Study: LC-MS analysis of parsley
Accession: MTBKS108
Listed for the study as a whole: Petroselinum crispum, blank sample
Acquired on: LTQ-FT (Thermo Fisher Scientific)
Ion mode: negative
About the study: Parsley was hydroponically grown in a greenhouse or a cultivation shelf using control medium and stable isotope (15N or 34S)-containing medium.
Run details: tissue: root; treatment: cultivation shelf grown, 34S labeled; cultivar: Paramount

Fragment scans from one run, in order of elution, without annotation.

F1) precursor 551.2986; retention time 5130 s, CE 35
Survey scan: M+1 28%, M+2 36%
189.033 → 16
219.803 → 18
325.224 → 19
342.323 → 52
343.178 → 19
357.228 → 29
379.650 → 11
416.107 → 8
423.233 → 6
448.344 → 33
454.310 → 18
463.313 → 9
466.553 → 5
469.304 → 12
488.502 → 17
497.342 → 21
505.338 → 21
515.196 → 100
534.035 → 12

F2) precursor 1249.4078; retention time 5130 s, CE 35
487.319 → 9
504.157 → 11
623.405 → 13
641.108 → 10
815.287 → 12
862.365 → 10
894.487 → 20
936.793 → 12
973.345 → 18
990.428 → 17
1054.839 → 9
1057.518 → 8
1083.353 → 11
1084.288 → 33
1085.311 → 18
1111.316 → 100
1127.646 → 25
1128.297 → 47
1128.989 → 30
1129.605 → 17
1204.458 → 16
1230.480 → 12

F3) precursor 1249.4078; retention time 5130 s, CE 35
815.016 → 4
937.177 → 9
973.349 → 65
1085.180 → 5
1111.234 → 100
1112.159 → 4
1129.182 → 8

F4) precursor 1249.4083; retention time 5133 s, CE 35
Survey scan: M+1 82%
625.223 → 5
626.098 → 3
787.084 → 7
816.335 → 3
817.960 → 7
936.696 → 4
937.368 → 15
938.420 → 5
973.365 → 96
991.238 → 5
1057.721 → 5
1084.096 → 4
1085.682 → 4
1111.351 → 100
1112.493 → 5
1129.252 → 32
1130.091 → 16
1232.294 → 3

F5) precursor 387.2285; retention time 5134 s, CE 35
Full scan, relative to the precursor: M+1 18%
342.245 → 14
343.235 → 5
344.394 → 7
369.351 → 4
370.443 → 15
371.354 → 100
372.260 → 20
373.289 → 15

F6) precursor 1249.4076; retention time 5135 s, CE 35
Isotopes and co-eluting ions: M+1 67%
476.542 → 4
503.110 → 15
504.759 → 8
625.211 → 18
626.462 → 8
695.162 → 5
787.307 → 15
815.288 → 12
817.384 → 7
920.206 → 4
937.200 → 30
938.137 → 18
973.270 → 68
974.318 → 9
991.893 → 6
1058.344 → 4
1111.233 → 100
1112.340 → 22
1129.283 → 78
1130.389 → 37
1189.419 → 5
1231.992 → 4

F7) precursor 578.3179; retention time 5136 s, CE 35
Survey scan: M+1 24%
184.912 → 21
205.937 → 12
253.013 → 16
324.837 → 29
375.449 → 54
405.384 → 14
436.733 → 16
459.540 → 28
460.419 → 14
475.543 → 33
498.833 → 97
503.245 → 24
532.405 → 90
534.368 → 34
535.523 → 61
536.333 → 29
542.065 → 100
556.440 → 23
557.130 → 33
559.324 → 10
560.552 → 64
561.719 → 53

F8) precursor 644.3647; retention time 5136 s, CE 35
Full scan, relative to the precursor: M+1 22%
235.200 → 7
271.770 → 11
313.894 → 16
364.067 → 9
366.131 → 8
404.492 → 5
424.428 → 12
455.495 → 73
489.258 → 17
505.262 → 13
506.556 → 15
511.211 → 16
520.754 → 11
545.404 → 7
554.129 → 37
581.543 → 17
597.667 → 7
598.787 → 36
606.503 → 9
608.480 → 100
626.324 → 27
627.016 → 4

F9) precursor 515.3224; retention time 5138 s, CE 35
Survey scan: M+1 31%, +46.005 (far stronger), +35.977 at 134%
253.164 → 8
279.291 → 100
319.080 → 8
331.092 → 3
421.418 → 5
429.347 → 5
452.392 → 4
453.163 → 4
456.040 → 4
469.516 → 4
471.005 → 11
480.478 → 3
483.062 → 4
497.318 → 63
501.204 → 4

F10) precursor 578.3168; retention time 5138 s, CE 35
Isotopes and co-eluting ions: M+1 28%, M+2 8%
282.190 → 35
285.216 → 27
291.097 → 11
331.100 → 36
377.186 → 12
380.451 → 39
409.309 → 35
462.484 → 41
493.858 → 65
499.204 → 15
506.308 → 30
520.315 → 14
521.113 → 21
528.596 → 22
532.439 → 20
534.040 → 36
535.883 → 27
542.464 → 100
547.362 → 12
560.240 → 85
561.394 → 29
564.185 → 61

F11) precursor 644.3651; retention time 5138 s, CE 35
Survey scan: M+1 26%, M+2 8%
221.253 → 27
222.019 → 26
270.958 → 16
321.234 → 11
352.385 → 18
355.210 → 19
364.138 → 14
446.161 → 22
469.573 → 18
478.401 → 28
542.117 → 16
569.174 → 21
572.790 → 22
587.183 → 29
597.853 → 84
601.199 → 15
608.414 → 100
609.503 → 18
616.015 → 19
617.407 → 18
625.655 → 39
626.484 → 90

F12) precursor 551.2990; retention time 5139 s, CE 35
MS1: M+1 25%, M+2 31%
222.919 → 14
245.110 → 21
251.170 → 29
296.862 → 28
301.181 → 63
355.110 → 16
412.410 → 25
433.656 → 18
435.456 → 30
446.924 → 42
456.106 → 18
457.158 → 51
463.353 → 32
480.563 → 53
492.261 → 41
493.477 → 72
508.337 → 65
509.379 → 23
511.135 → 60
531.060 → 16
535.636 → 100
539.404 → 28

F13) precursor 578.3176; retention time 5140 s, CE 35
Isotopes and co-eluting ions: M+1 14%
166.953 → 12
261.872 → 19
305.017 → 16
325.176 → 14
340.204 → 14
344.212 → 16
446.133 → 34
448.399 → 16
457.871 → 19
479.471 → 23
491.391 → 27
499.475 → 30
519.025 → 44
532.014 → 33
532.741 → 40
534.498 → 62
535.473 → 81
549.340 → 31
559.646 → 11
560.678 → 100
561.278 → 41
563.381 → 12

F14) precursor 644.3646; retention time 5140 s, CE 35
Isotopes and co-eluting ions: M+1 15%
277.167 → 41
421.256 → 28
489.999 → 17
499.543 → 28
515.475 → 24
522.882 → 22
546.218 → 45
547.817 → 17
556.317 → 21
575.986 → 22
590.053 → 49
593.763 → 37
600.342 → 77
601.226 → 34
605.979 → 21
608.325 → 100
609.360 → 26
620.666 → 52
622.302 → 52
626.279 → 71
626.998 → 27
635.476 → 21

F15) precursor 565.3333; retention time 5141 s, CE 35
269.071 → 6
270.091 → 3
505.387 → 100
518.838 → 6
521.082 → 3
547.372 → 9

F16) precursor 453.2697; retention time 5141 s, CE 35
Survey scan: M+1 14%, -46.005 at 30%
255.303 → 5
407.366 → 100
435.488 → 5

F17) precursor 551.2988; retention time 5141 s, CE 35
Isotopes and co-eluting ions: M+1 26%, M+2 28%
204.051 → 7
210.052 → 9
221.863 → 26
303.146 → 11
321.146 → 8
441.223 → 8
456.280 → 10
479.291 → 11
480.342 → 22
492.396 → 91
494.387 → 11
506.003 → 32
507.122 → 100
508.181 → 64
509.498 → 14
514.426 → 18
516.458 → 11
522.027 → 9
522.957 → 12
523.754 → 14
534.010 → 18
537.429 → 19

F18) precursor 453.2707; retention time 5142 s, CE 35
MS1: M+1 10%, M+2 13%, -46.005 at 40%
255.261 → 7
407.411 → 100
434.974 → 6

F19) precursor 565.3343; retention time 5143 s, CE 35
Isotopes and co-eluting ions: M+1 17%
271.152 → 3
280.118 → 3
326.977 → 4
433.426 → 3
504.433 → 15
505.492 → 100
547.287 → 3

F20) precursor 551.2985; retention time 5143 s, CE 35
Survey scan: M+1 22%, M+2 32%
221.965 → 31
272.135 → 8
359.170 → 7
379.221 → 9
409.662 → 16
411.415 → 16
413.189 → 10
431.410 → 20
453.084 → 14
457.353 → 14
471.146 → 11
480.111 → 9
488.890 → 38
492.578 → 40
493.339 → 39
507.300 → 24
508.264 → 47
509.492 → 100
515.384 → 18
517.204 → 15
521.422 → 48
535.465 → 25

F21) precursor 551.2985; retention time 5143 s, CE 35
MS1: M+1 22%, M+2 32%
221.993 → 20
310.175 → 23
334.096 → 10
374.329 → 19
389.900 → 9
433.349 → 24
439.233 → 13
456.283 → 68
463.297 → 26
479.320 → 74
489.791 → 23
492.085 → 10
493.047 → 17
494.479 → 25
506.165 → 87
507.303 → 75
508.130 → 63
514.499 → 24
516.298 → 69
524.378 → 100
534.290 → 24
535.592 → 28

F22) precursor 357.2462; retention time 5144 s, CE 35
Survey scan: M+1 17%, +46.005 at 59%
215.156 → 4
227.128 → 3
229.154 → 3
285.246 → 7
297.210 → 4
313.356 → 4
323.184 → 12
339.247 → 100
341.198 → 9

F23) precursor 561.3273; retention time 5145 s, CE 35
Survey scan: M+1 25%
253.192 → 7
279.265 → 68
515.180 → 100

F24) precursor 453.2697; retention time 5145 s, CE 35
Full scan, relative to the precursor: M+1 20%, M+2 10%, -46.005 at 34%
174.980 → 4
255.220 → 8
407.435 → 100
435.051 → 6

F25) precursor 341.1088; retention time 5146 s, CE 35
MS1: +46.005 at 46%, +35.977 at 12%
113.000 → 9
160.934 → 5
178.986 → 38
279.316 → 4
282.882 → 3
285.189 → 4
295.093 → 8
297.295 → 23
322.277 → 33
323.265 → 100
324.280 → 38
325.359 → 15

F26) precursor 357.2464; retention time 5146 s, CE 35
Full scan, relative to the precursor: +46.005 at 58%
229.195 → 5
285.170 → 7
299.260 → 6
313.195 → 5
323.283 → 17
339.347 → 100
341.365 → 12

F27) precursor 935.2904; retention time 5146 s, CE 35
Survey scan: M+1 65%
313.087 → 8
369.186 → 7
408.397 → 5
483.474 → 7
501.135 → 5
502.943 → 10
555.054 → 7
555.660 → 6
592.446 → 4
621.092 → 13
753.408 → 8
759.604 → 5
772.516 → 15
775.313 → 6
787.583 → 6
797.356 → 100
813.115 → 5
815.848 → 7
860.756 → 13
865.925 → 5
902.942 → 6
917.505 → 5

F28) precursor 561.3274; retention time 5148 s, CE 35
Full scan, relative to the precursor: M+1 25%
253.129 → 8
254.167 → 5
269.164 → 19
279.336 → 41
280.284 → 53
431.385 → 4
515.578 → 25
516.249 → 100
544.512 → 4

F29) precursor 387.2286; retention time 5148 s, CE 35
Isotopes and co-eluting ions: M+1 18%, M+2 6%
297.182 → 3
341.216 → 100
343.294 → 6
371.293 → 32
372.327 → 7

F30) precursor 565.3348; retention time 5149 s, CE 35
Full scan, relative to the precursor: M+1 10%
269.039 → 5
433.305 → 4
504.335 → 12
505.371 → 100
542.330 → 3
547.363 → 6

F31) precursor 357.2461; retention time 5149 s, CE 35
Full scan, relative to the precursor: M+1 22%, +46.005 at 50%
185.185 → 3
243.228 → 3
285.311 → 7
299.196 → 4
313.326 → 5
323.374 → 11
339.332 → 100
341.359 → 11

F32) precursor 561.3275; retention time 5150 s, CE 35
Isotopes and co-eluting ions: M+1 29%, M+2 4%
253.163 → 7
279.281 → 77
514.683 → 11
515.299 → 100

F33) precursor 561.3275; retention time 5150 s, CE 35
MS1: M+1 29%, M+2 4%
253.206 → 9
269.097 → 47
279.222 → 30
280.306 → 32
431.186 → 12
443.165 → 4
515.358 → 12
516.245 → 100
544.253 → 4

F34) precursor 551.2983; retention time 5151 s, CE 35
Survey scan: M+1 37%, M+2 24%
269.133 → 30
290.281 → 23
306.325 → 71
313.210 → 15
326.263 → 18
347.117 → 19
380.255 → 17
381.376 → 34
421.362 → 27
424.230 → 18
428.346 → 31
453.811 → 14
455.348 → 64
461.174 → 15
469.273 → 22
471.190 → 24
491.674 → 27
495.209 → 19
505.180 → 35
513.317 → 26
515.131 → 21
533.328 → 100

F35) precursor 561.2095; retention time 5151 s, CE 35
253.182 → 9
279.284 → 82
515.090 → 100

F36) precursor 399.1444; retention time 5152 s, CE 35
325.156 → 14
337.085 → 6
340.078 → 12
353.204 → 4
355.260 → 54
367.211 → 100
369.188 → 48
384.225 → 89

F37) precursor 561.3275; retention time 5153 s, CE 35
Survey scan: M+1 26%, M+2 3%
253.108 → 5
254.119 → 3
269.148 → 71
279.253 → 31
431.335 → 13
443.290 → 5
505.936 → 4
515.684 → 23
516.327 → 100
534.777 → 4

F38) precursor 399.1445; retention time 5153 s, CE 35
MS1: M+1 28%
325.223 → 20
337.151 → 7
340.235 → 17
352.220 → 4
353.353 → 5
355.295 → 65
367.177 → 100
369.177 → 50
382.059 → 3
384.197 → 86

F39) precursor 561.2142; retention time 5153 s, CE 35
253.060 → 10
279.320 → 75
515.143 → 100

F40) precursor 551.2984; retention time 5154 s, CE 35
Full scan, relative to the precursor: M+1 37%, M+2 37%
188.983 → 14
220.136 → 23
234.927 → 14
279.099 → 14
391.435 → 15
407.374 → 19
409.259 → 11
411.305 → 32
425.203 → 10
454.309 → 29
455.310 → 23
463.817 → 9
469.389 → 10
492.093 → 13
495.498 → 9
499.048 → 11
505.111 → 19
507.126 → 15
507.730 → 21
514.926 → 55
533.000 → 100
535.111 → 17

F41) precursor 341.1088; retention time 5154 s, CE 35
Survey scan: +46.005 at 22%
112.946 → 8
118.959 → 7
142.969 → 13
161.031 → 10
178.998 → 71
208.106 → 3
243.124 → 5
257.206 → 3
281.280 → 4
295.192 → 3
297.171 → 35
298.210 → 9
305.103 → 4
322.296 → 23
323.299 → 100
324.382 → 15
325.389 → 16

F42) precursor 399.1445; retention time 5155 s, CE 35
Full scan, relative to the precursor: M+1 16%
325.191 → 14
337.159 → 7
340.255 → 20
353.309 → 7
355.207 → 67
367.185 → 100
369.179 → 47
381.294 → 3
382.021 → 6
384.197 → 98

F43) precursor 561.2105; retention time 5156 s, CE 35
253.208 → 5
279.321 → 61
515.131 → 100
517.438 → 3
543.387 → 6

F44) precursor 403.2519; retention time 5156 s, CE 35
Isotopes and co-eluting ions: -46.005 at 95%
117.089 → 4
289.173 → 7
339.410 → 76
343.331 → 19
348.427 → 4
357.153 → 100
358.781 → 27
367.387 → 7
385.292 → 91
387.444 → 21

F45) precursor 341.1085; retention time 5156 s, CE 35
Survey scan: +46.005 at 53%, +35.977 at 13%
100.944 → 4
113.010 → 9
118.994 → 12
130.870 → 6
143.008 → 8
149.117 → 3
158.072 → 3
160.979 → 15
178.920 → 70
184.853 → 3
208.094 → 6
209.134 → 6
255.290 → 4
257.277 → 5
279.308 → 8
297.300 → 35
298.203 → 5
313.244 → 11
322.178 → 15
323.249 → 100
324.174 → 17
325.239 → 19

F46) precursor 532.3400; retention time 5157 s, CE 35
279.318 → 100
494.392 → 3
496.242 → 7

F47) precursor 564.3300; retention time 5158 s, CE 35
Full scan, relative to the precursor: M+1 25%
269.180 → 5
270.071 → 8
504.447 → 100

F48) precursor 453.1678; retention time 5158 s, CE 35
175.036 → 33
256.213 → 3
355.226 → 3
373.266 → 4
407.452 → 100
435.196 → 5

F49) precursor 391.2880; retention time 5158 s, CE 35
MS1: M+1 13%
299.096 → 5
320.233 → 4
345.197 → 100
347.170 → 4
348.170 → 3
362.938 → 5
373.385 → 40
375.308 → 4

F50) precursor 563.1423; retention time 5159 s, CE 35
269.051 → 100
280.292 → 7
431.319 → 16
443.142 → 4
516.106 → 8
518.894 → 3

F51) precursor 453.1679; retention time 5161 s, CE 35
174.974 → 32
255.304 → 10
273.285 → 4
313.337 → 3
355.252 → 5
407.335 → 100
435.153 → 6

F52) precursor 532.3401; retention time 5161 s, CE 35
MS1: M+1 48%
243.899 → 4
270.037 → 5
279.309 → 100
488.280 → 3
496.218 → 8

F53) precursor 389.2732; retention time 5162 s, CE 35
315.344 → 4
327.365 → 19
337.246 → 14
345.355 → 100
371.167 → 3
373.343 → 51
374.349 → 3

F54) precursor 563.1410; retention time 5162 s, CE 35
269.113 → 100
280.291 → 4
431.157 → 23
443.201 → 5
516.266 → 7
517.174 → 4

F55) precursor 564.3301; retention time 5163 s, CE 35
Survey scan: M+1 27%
269.185 → 10
270.069 → 13
504.326 → 100

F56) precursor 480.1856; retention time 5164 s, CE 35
175.115 → 30
177.818 → 9
203.215 → 9
223.951 → 25
244.119 → 10
282.234 → 84
306.254 → 7
334.366 → 16
337.691 → 14
353.115 → 16
391.234 → 15
393.097 → 8
434.433 → 26
435.372 → 13
436.216 → 17
437.225 → 12
442.526 → 8
458.037 → 37
459.099 → 8
461.453 → 100
462.499 → 39
463.348 → 11

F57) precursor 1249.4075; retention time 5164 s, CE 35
564.308 → 17
581.034 → 16
625.317 → 13
631.875 → 22
937.400 → 4
973.714 → 21
1057.211 → 21
1086.407 → 14
1111.072 → 100
1111.756 → 11
1112.489 → 7
1129.410 → 26
1130.650 → 10
1149.680 → 43
1175.489 → 31
1205.396 → 11
1232.382 → 13

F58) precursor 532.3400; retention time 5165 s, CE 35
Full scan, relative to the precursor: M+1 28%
242.976 → 38
243.977 → 12
270.072 → 30
299.140 → 14
333.146 → 10
341.181 → 8
355.151 → 23
411.255 → 12
436.230 → 14
439.277 → 14
469.340 → 8
482.207 → 10
486.252 → 9
488.214 → 8
489.660 → 9
494.233 → 9
496.162 → 100
497.233 → 29
503.392 → 7
511.564 → 8
514.171 → 50
515.186 → 13

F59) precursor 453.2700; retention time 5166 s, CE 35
175.005 → 21
255.317 → 4
355.307 → 4
407.397 → 100
435.066 → 5

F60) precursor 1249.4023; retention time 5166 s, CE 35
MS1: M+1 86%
503.287 → 29
789.479 → 11
798.484 → 15
799.436 → 8
823.453 → 23
895.249 → 12
937.231 → 100
939.696 → 40
989.981 → 10
1007.308 → 30
1093.133 → 19
1109.208 → 8
1110.465 → 13
1111.517 → 44
1129.106 → 39
1129.819 → 7
1167.143 → 38
1172.978 → 11
1177.000 → 28
1181.156 → 17
1204.714 → 9
1230.450 → 9

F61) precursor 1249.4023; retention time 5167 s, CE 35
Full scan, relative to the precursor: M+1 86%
472.132 → 3
623.536 → 5
625.308 → 20
654.034 → 7
757.350 → 7
781.560 → 3
799.013 → 12
923.369 → 22
936.400 → 3
937.402 → 21
965.051 → 11
1058.329 → 5
1064.508 → 5
1086.273 → 8
1107.937 → 34
1111.321 → 100
1112.908 → 5
1129.106 → 46
1146.277 → 3
1180.766 → 13

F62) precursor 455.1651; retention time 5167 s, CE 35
175.004 → 78
175.926 → 6
191.995 → 3
269.180 → 3
285.070 → 8
301.251 → 4
313.180 → 7
323.131 → 4
339.047 → 6
355.342 → 8
357.154 → 7
373.358 → 3
375.336 → 3
395.125 → 4
398.881 → 4
407.777 → 17
409.465 → 100
411.472 → 6
419.514 → 16
427.436 → 4
436.145 → 5
437.112 → 30

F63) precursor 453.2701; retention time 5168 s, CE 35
175.065 → 16
407.435 → 100
435.123 → 4
